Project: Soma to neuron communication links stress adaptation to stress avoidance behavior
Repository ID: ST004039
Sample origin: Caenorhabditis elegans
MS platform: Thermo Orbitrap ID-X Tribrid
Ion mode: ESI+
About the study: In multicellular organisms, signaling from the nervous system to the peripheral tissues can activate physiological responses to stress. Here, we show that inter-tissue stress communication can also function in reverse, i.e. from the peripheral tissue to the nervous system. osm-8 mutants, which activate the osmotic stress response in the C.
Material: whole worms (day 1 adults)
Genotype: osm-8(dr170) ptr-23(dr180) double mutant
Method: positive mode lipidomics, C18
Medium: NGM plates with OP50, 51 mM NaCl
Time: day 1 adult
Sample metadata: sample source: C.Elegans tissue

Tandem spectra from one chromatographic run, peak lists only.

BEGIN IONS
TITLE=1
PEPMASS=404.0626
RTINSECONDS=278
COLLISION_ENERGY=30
88.1122 100
99.0439 51
113.9507 36
123.1168 70
143.0939 42
202.1074 53
358.8465 32
END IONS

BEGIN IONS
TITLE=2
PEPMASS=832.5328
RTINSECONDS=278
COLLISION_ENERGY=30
184.0731 100
185.0771 3
END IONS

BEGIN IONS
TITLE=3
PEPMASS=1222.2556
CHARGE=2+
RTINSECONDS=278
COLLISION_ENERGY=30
184.1703 9
202.1076 11
216.1233 24
284.1882 5
285.1824 10
298.2015 9
313.4480 3
334.8115 3
367.2589 4
385.2701 10
435.4884 3
467.3464 5
485.2834 4
499.3016 7
563.4862 3
568.3600 5
581.3726 3
629.3361 3
731.4665 3
768.4595 3
929.5831 3
973.1111 5
1014.6592 4
1015.1359 4
1071.6554 4
1115.1901 5
1146.1371 3
1222.2629 100
1448.2662 3
1578.9401 4
1694.0116 4
1863.1345 3
1977.1243 3
2145.2754 5
2146.3245 5
2260.3000 4
END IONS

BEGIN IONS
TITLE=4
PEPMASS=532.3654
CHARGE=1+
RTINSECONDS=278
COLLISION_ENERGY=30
59.0603 100
88.1122 18
119.0862 9
255.1083 10
END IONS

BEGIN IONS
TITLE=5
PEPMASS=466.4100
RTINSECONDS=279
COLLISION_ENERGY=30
88.1121 37
99.0435 28
289.7664 28
294.3154 100
END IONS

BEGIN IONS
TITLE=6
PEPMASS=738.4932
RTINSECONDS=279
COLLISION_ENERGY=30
123.1170 17
184.0734 100
202.1074 12
210.2218 15
216.1232 12
232.0070 10
285.1810 15
286.9815 11
328.2502 13
530.3854 11
631.4302 17
738.4911 22
END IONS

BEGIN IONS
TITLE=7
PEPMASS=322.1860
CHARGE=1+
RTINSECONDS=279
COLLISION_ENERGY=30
79.9417 85
85.0757 74
94.0589 88
135.8861 100
END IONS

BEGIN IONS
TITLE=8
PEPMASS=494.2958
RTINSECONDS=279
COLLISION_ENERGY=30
60.4714 78
96.9766 84
102.1279 100
243.1003 80
471.6474 84
END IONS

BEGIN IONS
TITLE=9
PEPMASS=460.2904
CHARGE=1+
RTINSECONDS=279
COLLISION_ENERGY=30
59.0605 32
81.0955 35
88.1121 68
119.0850 100
120.0631 29
123.1167 32
133.0345 27
136.0749 29
136.8486 31
440.9669 31
END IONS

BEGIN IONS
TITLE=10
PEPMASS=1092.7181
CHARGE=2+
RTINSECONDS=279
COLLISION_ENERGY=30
166.1588 18
184.1694 60
185.1726 7
202.1069 12
285.1807 17
302.1958 10
367.2590 6
385.2706 19
467.3549 11
485.2849 6
568.3584 6
658.9462 8
668.4466 12
759.4966 7
759.9975 8
768.4656 6
800.5319 9
801.0358 8
901.0941 12
901.5837 12
902.0876 6
942.1231 14
942.6284 24
943.1201 10
951.6212 6
1042.6815 6
1043.1740 13
1092.7297 100
1151.7294 6
1434.9164 13
1435.9139 9
1718.0868 9
1719.1080 12
2001.2784 7
2002.2518 12
2003.2418 6
END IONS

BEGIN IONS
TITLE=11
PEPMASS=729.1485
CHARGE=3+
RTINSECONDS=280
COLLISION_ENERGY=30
166.1589 10
184.0732 37
184.1691 24
202.1070 18
284.1857 10
285.1830 10
325.7227 9
334.7278 9
367.2607 6
375.7669 16
385.2693 6
476.3173 29
476.8171 14
477.3251 5
485.2846 9
517.3555 13
517.8559 7
567.3625 5
568.3588 5
617.9039 12
618.4062 9
628.4154 16
628.7488 13
629.0880 5
695.4537 8
695.7862 8
729.1491 100
768.4712 6
850.5388 6
868.5482 16
869.5534 10
1001.1313 8
1001.6324 12
1002.1463 6
1151.7325 15
1152.7302 9
END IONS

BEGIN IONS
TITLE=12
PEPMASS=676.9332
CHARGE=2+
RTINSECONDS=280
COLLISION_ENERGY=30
158.3303 10
166.1591 24
184.0733 100
185.0766 14
202.1093 14
284.1840 16
285.1810 15
312.7156 12
375.7644 12
416.4703 10
658.9448 99
659.4469 66
1151.7427 30
1152.7396 17
1185.6226 11
END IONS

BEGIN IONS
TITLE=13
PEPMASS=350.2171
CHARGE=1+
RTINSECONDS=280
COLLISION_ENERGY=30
60.4508 100
80.7570 73
104.8814 97
114.9408 81
155.7723 87
END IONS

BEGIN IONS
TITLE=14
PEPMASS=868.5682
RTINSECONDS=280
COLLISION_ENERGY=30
184.0731 100
868.5564 4
END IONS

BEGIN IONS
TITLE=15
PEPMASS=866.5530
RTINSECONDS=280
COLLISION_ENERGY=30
184.0731 100
683.4736 9
866.5553 4
END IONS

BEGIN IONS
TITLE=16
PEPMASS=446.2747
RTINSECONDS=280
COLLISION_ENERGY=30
88.1120 100
262.8433 42
281.9569 31
360.0557 38
END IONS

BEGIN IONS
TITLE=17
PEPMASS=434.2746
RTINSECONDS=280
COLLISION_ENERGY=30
55.0541 88
74.0969 100
322.0197 84
349.6605 98
END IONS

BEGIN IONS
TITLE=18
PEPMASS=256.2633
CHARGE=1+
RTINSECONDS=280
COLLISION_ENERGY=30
50.5918 11
53.4638 12
66.8921 11
83.7697 12
84.8371 11
110.8338 12
111.0440 15
256.2638 100
END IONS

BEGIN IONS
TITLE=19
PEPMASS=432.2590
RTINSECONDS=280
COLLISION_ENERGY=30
59.0603 25
88.1120 70
133.0171 26
159.0649 100
355.2847 92
END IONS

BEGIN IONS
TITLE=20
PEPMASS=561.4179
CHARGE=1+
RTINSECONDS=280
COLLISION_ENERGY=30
63.9926 5
88.1118 100
93.8709 5
533.5662 5
END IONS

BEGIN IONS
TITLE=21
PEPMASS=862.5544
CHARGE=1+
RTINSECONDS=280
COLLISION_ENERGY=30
184.0731 100
185.0766 12
681.4487 3
END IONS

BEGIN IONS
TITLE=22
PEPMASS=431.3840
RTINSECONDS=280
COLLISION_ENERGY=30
59.0603 63
88.1123 100
119.0835 44
159.0650 95
169.0870 44
262.0653 43
282.8513 45
355.2834 53
END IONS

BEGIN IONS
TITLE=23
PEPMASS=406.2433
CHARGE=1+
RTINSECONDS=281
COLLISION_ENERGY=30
88.1126 100
144.8687 89
288.8750 94
END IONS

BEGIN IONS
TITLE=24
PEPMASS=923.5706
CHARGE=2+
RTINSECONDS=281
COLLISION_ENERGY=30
159.0649 6
166.1591 18
184.0731 10
202.1068 24
216.1229 100
284.1845 10
284.6820 7
285.1810 19
298.2009 28
367.2574 8
391.7427 21
392.2434 9
432.7799 10
485.2835 15
499.2999 21
500.3015 6
533.3346 20
574.3669 11
581.3767 14
674.9231 11
675.4232 11
699.4029 7
715.9689 13
716.4661 13
768.4641 10
782.4814 8
816.5071 16
817.0103 12
864.5511 7
923.5717 92
982.5788 11
983.5797 7
1265.7555 16
1266.7531 9
1548.9445 18
1549.9346 13
END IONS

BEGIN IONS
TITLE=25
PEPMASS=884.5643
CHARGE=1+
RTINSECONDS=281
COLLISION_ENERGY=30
119.0853 33
184.0732 100
377.0554 4
571.1669 5
649.2132 13
689.2426 18
729.2777 5
767.2900 15
807.3213 17
END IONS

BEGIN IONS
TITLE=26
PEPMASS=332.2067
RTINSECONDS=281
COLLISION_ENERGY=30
59.9258 52
74.9240 55
88.1121 74
97.8929 57
115.1097 54
135.9910 57
164.1189 57
169.0862 100
176.8062 55
END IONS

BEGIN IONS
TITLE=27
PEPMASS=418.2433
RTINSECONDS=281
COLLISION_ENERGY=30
88.1122 35
120.0398 21
149.9608 21
167.1111 24
194.9851 25
250.0621 28
250.1336 25
306.1252 43
345.1316 28
362.1876 100
END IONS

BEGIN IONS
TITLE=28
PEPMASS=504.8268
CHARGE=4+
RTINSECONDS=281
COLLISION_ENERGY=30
202.1069 38
209.7552 46
216.1249 49
284.1856 49
284.6828 74
379.2531 41
446.5067 45
485.2850 51
504.8237 100
592.1176 47
633.8810 64
1025.7897 39
END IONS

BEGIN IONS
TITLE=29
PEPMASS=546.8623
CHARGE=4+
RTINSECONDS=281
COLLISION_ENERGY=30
184.1695 24
187.4734 20
270.1406 20
284.6815 48
317.6250 21
334.7274 25
335.2299 39
439.6327 22
506.6693 53
546.8611 100
576.3753 31
585.3723 43
732.9161 21
END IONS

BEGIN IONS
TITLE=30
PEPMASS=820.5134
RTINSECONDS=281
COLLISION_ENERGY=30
86.0962 4
184.0731 100
185.0767 9
END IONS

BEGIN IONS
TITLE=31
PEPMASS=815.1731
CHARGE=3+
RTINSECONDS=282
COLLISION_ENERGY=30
184.0731 100
185.0773 8
202.1079 4
216.1237 6
485.2869 3
815.1801 19
END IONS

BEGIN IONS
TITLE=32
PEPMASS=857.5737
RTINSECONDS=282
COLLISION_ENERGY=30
124.9995 3
184.0731 100
185.0765 6
END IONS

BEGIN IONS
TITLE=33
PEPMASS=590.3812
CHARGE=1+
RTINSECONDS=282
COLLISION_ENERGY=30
88.1126 70
89.9853 79
113.0591 79
210.0537 88
322.1043 97
566.5790 100
END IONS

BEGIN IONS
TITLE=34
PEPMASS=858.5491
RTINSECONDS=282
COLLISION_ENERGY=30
124.9995 3
184.0732 100
END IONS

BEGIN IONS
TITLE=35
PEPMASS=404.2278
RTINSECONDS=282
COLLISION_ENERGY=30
60.0806 57
88.1119 100
89.9480 47
297.2785 43
364.0330 41
END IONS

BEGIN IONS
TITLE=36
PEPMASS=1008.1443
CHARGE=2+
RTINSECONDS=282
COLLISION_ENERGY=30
166.1587 27
184.1693 61
202.1071 28
216.1227 66
284.1853 11
285.1809 27
298.2010 19
302.1957 8
367.2593 13
385.2696 16
485.2854 12
499.3008 15
567.3639 7
568.3619 10
581.3792 7
617.9055 7
759.4948 9
759.9954 9
768.4627 9
800.5347 7
801.0349 8
817.0118 7
857.5511 10
858.0513 12
901.5846 11
1008.1448 100
1051.6393 7
1151.7301 8
1434.9089 10
1435.9094 9
1548.9435 8
1549.9420 9
1718.1023 10
1719.0834 13
1832.1150 7
1833.1195 9
END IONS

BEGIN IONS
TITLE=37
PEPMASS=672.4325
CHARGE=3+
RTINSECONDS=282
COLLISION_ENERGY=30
184.1699 23
202.1070 33
216.1229 53
284.1855 16
284.6826 19
285.1829 18
298.2015 8
325.7187 18
334.7279 19
375.7668 18
391.7430 11
426.2754 11
432.7831 19
433.2850 9
476.3185 26
476.8171 18
485.2838 24
506.6653 9
531.4053 8
533.3346 21
533.8325 11
534.0278 9
567.3607 11
572.3701 14
585.3759 10
601.0582 17
601.3934 18
617.9082 9
672.4319 100
699.4055 9
768.4631 15
859.5529 12
860.0469 13
868.5490 17
982.5862 15
983.5842 9
END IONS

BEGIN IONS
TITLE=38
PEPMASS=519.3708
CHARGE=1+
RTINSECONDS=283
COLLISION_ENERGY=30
59.0604 44
175.9070 14
190.9947 16
203.1942 15
205.2373 15
362.1888 100
365.8572 15
418.2502 63
474.3145 46
END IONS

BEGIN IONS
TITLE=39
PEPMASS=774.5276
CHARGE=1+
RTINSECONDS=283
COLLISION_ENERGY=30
86.0964 4
184.0732 100
END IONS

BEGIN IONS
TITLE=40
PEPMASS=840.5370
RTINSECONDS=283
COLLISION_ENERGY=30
184.0731 100
185.0763 8
657.4482 8
END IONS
